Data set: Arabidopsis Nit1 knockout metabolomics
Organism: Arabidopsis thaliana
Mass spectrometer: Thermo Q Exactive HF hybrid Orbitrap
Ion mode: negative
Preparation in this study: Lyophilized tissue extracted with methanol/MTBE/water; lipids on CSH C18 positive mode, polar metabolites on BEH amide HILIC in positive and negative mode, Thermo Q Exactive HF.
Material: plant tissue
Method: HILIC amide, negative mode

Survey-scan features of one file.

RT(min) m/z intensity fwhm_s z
8.71 237.0840 1.5e6 3 1
8.71 516.2050 6.7e5 3 -
8.71 259.0662 6.5e5 3 -
8.71 371.1662 4.8e5 2 -
8.71 217.0294 2.8e5 3 -
8.71 354.1521 2.8e5 1 -
8.72 242.0517 1.5e6 3 -
8.72 263.0604 3.4e5 12 -
8.73 389.1447 3.8e5 2 -
8.73 267.0724 1.3e6 3 -
8.73 162.0764 4.8e5 3 -
8.74 112.9845 5.0e5 6 -
8.75 556.1654 7.9e5 3 1
8.75 299.0263 7.1e5 3 -
8.75 429.1045 6.0e5 2 -
8.75 477.1130 5.0e5 3 1
8.75 133.0073 3.6e5 5 -
8.75 451.0867 3.5e5 2 -
8.75 495.1601 2.9e5 2 -
8.76 146.9649 7.7e5 3 -
8.76 214.9863 2.9e5 2 -
8.78 134.0165 1.9e6 3 -
8.78 133.0164 7.9e5 2 -
8.78 104.0341 6.4e5 2 -
8.78 133.0205 2.7e5 6 -
8.79 91.0024 1.9e6 7 -
8.79 219.0984 5.9e5 3 1
8.79 132.9858 3.4e5 3 -
8.80 101.0234 1.2e6 2 -
8.80 267.0724 1.4e6 3 1
8.80 435.1359 7.8e5 3 1
8.80 305.0647 3.4e5 2 -
8.80 403.1095 3.3e5 3 -
8.80 507.1571 3.2e5 7 1
8.81 306.0768 3.7e6 2 1
8.81 104.0341 3.5e6 3 1
8.81 131.0451 3.4e6 2 -
8.81 483.1053 3.2e6 2 1
8.81 269.0881 2.8e6 2 1
8.81 146.9650 2.7e6 3 -
8.81 163.0604 2.6e6 4 1
8.81 101.0232 1.7e6 3 -
8.81 147.0289 1.5e6 10 -
8.81 112.9845 9.3e5 9 -
8.81 341.1092 9.1e5 3 1
8.81 87.0075 8.3e5 5 -
8.81 228.0359 8.1e5 5 1
8.81 118.0498 7.4e5 4 -
8.81 119.0338 6.8e5 4 -
8.81 173.0083 6.2e5 5 -
8.81 358.1583 6.2e5 5 1
8.81 133.0494 6.2e5 2 -
8.81 161.0447 6.1e5 13 1
8.81 75.0074 5.2e5 4 -
8.81 388.1182 5.0e5 4 -
8.81 131.0340 4.6e5 2 -
8.81 113.0233 4.3e5 4 -
8.81 278.0883 4.2e5 5 1
8.81 266.0706 4.0e5 4 -
8.81 377.0858 3.3e5 4 -
8.81 242.0517 3.1e5 4 -
8.81 129.9747 2.9e5 5 -
8.81 143.0340 2.9e5 3 -
8.82 145.0609 2.4e6 4 1
8.82 105.0181 1.2e6 2 -
8.82 196.0538 9.1e5 5 1
8.82 154.9977 4.5e5 4 -
8.82 250.0932 4.4e5 4 -
8.82 223.0457 4.3e5 3 -
8.82 190.0715 2.9e5 3 -
8.83 171.0056 3.4e6 4 1
8.83 131.0452 2.6e6 2 -
8.83 129.0183 1.2e6 2 1
8.83 88.0391 3.4e5 5 -
8.83 98.0235 3.0e5 3 -
8.83 178.0714 2.8e5 3 -
8.84 387.1148 3.2e6 4 -
8.84 224.0773 3.0e6 3 1
8.84 100.0392 1.3e6 3 1
8.84 160.0607 9.4e5 3 1
8.84 236.0597 2.6e5 3 -
8.85 101.0234 1.0e6 3 -
8.85 201.1353 5.6e5 3 -
8.86 91.0024 2.1e6 5 -
8.87 104.0341 8.0e5 6 -
8.88 291.0472 3.7e5 6 1
8.88 206.0666 3.1e5 5 -
8.88 346.0560 1.3e6 4 1
8.88 217.9915 1.1e6 9 -
8.88 250.0181 9.1e5 9 -
8.88 254.0155 4.3e5 4 -
8.91 317.0549 2.1e6 2 1
8.91 167.9964 2.6e5 2 -
8.92 299.0999 1.7e6 2 1
8.92 406.1207 1.1e6 2 1
8.92 239.0771 9.0e5 11 1
8.92 164.0556 3.3e5 3 -
8.92 112.9845 4.8e5 4 -
8.93 243.0180 1.0e6 2 1
8.93 217.0827 9.3e5 3 1
